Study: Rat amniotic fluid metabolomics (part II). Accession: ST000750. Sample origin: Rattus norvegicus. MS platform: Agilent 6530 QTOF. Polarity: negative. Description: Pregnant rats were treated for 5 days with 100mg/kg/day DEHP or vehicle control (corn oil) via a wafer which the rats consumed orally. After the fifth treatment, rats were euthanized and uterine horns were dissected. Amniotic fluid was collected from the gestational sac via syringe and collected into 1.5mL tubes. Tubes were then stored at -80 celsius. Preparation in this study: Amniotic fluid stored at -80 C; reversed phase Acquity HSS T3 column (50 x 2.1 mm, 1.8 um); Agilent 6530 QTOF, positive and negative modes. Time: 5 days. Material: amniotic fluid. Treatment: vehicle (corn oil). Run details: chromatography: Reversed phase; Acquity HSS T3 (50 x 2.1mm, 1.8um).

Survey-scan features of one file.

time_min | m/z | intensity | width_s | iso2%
3.58 | 490.114 | 9.2e2 | 7 | -
3.58 | 713.177 | 9.0e2 | 7 | 98
3.59 | 483.091 | 1.9e3 | 7 | -
3.59 | 144.066 | 1.4e3 | 5 | -
3.59 | 875.280 | 1.3e3 | 5 | -
3.59 | 384.162 | 9.1e2 | 6 | -
3.60 | 325.016 | 1.5e3 | 9 | -
3.60 | 260.067 | 1.2e3 | 13 | -
3.60 | 428.180 | 1.1e3 | 9 | -
3.60 | 485.087 | 9.9e2 | 6 | -
3.60 | 341.052 | 1.8e3 | 10 | -
3.60 | 331.024 | 1.1e3 | 11 | -
3.60 | 129.056 | 1.1e3 | 10 | -
3.61 | 339.057 | 3.7e3 | 11 | -
3.61 | 256.954 | 9.2e2 | 30 | -
3.62 | 401.028 | 2.2e3 | 11 | -
3.62 | 329.028 | 1.7e3 | 10 | -
3.62 | 239.008 | 1.2e3 | 4 | -
3.62 | 403.022 | 1.0e3 | 8 | -
3.63 | 179.055 | 1.2e3 | 28 | -
3.65 | 382.101 | 3.4e3 | 4 | -
3.65 | 215.032 | 1.8e3 | 6 | -
3.65 | 197.024 | 1.3e3 | 11 | -
3.65 | 201.036 | 1.3e3 | 3 | -
3.65 | 146.982 | 1.9e3 | 12 | -
3.66 | 310.115 | 1.2e3 | 8 | -
3.70 | 191.020 | 1.4e3 | 7 | -
3.73 | 215.033 | 1.7e3 | 15 | -
3.75 | 157.011 | 2.4e3 | 11 | -
3.78 | 207.929 | 1.1e3 | 7 | -
3.78 | 197.028 | 1.1e3 | 6 | -
3.78 | 218.979 | 1.1e3 | 4 | -
3.80 | 207.051 | 9.8e2 | 64 | -
3.80 | 249.037 | 1.7e3 | 11 | -
3.80 | 239.008 | 1.0e3 | 6 | -
3.85 | 166.924 | 1.5e3 | 27 | -
3.85 | 308.136 | 1.9e3 | 3 | -
3.85 | 316.003 | 1.7e3 | 5 | -
3.85 | 332.098 | 1.4e3 | 5 | -
3.86 | 473.192 | 3.3e3 | 4 | 36
3.86 | 437.214 | 1.7e3 | 4 | -
3.86 | 286.091 | 1.5e3 | 4 | -
3.86 | 318.001 | 1.3e3 | 5 | -
3.87 | 265.111 | 1.5e3 | 4 | -
3.90 | 191.019 | 1.5e3 | 30 | -
3.91 | 178.976 | 1.5e3 | 29 | -
3.95 | 190.927 | 1.2e3 | 22 | -
4.00 | 215.032 | 1.3e3 | 11 | -
4.00 | 235.925 | 1.1e3 | 31 | -
4.01 | 304.914 | 1.4e3 | 37 | -
4.02 | 190.929 | 9.1e2 | 4 | -
4.04 | 196.061 | 1.4e3 | 4 | -
4.04 | 197.024 | 1.4e3 | 18 | -
4.04 | 130.963 | 9.5e2 | 24 | -
4.04 | 218.976 | 9.3e2 | 12 | -
4.05 | 137.024 | 1.4e3 | 5 | -
4.06 | 190.054 | 1.2e3 | 6 | -
4.07 | 248.962 | 1.7e3 | 34 | -
4.09 | 161.045 | 1.2e3 | 7 | -
4.10 | 232.916 | 1.6e3 | 36 | -
4.14 | 284.124 | 2.2e3 | 10 | -
4.14 | 300.901 | 9.6e2 | 11 | -
4.15 | 166.925 | 1.6e3 | 26 | -
4.19 | 190.927 | 1.3e3 | 15 | -
4.19 | 104.954 | 1.0e3 | 18 | -
4.20 | 215.031 | 9.2e2 | 5 | -
4.21 | 222.077 | 2.4e3 | 11 | -
4.21 | 130.963 | 1.2e3 | 51 | -
4.22 | 158.081 | 1.3e3 | 12 | -
4.25 | 161.045 | 1.5e3 | 20 | -
4.28 | 203.082 | 1.5e3 | 7 | -
4.29 | 333.023 | 1.3e3 | 8 | -
4.29 | 254.080 | 1.2e3 | 6 | -
4.29 | 161.047 | 9.2e2 | 5 | -
4.30 | 265.030 | 3.3e3 | 8 | -
4.30 | 241.069 | 2.2e3 | 7 | -
4.30 | 349.087 | 1.2e3 | 4 | -
4.30 | 316.970 | 1.2e3 | 4 | -
4.30 | 255.001 | 1.1e3 | 7 | -
4.30 | 411.061 | 9.1e2 | 6 | -
4.31 | 327.001 | 2.2e3 | 10 | -
4.31 | 343.072 | 1.2e3 | 6 | -
4.33 | 198.048 | 1.7e3 | 5 | -
4.33 | 394.990 | 1.1e3 | 4 | -
4.38 | 145.043 | 2.9e3 | 5 | -
4.39 | 281.106 | 2.6e3 | 3 | -
4.41 | 248.972 | 1.5e3 | 5 | -
4.41 | 254.998 | 9.3e2 | 4 | -
4.45 | 191.021 | 1.3e3 | 6 | -
4.46 | 342.087 | 3.8e3 | 4 | -
4.46 | 343.086 | 1.2e3 | 5 | -
4.46 | 426.145 | 8.9e2 | 4 | -
4.47 | 310.931 | 1.8e3 | 62 | -
4.48 | 248.963 | 1.7e3 | 12 | -
4.51 | 178.975 | 1.6e3 | 37 | -
4.55 | 191.019 | 1.3e3 | 40 | -
4.57 | 203.001 | 1.0e3 | 8 | -
4.58 | 281.111 | 3.0e3 | 11 | -
4.59 | 215.033 | 1.6e3 | 12 | -
4.60 | 161.044 | 9.2e2 | 4 | -
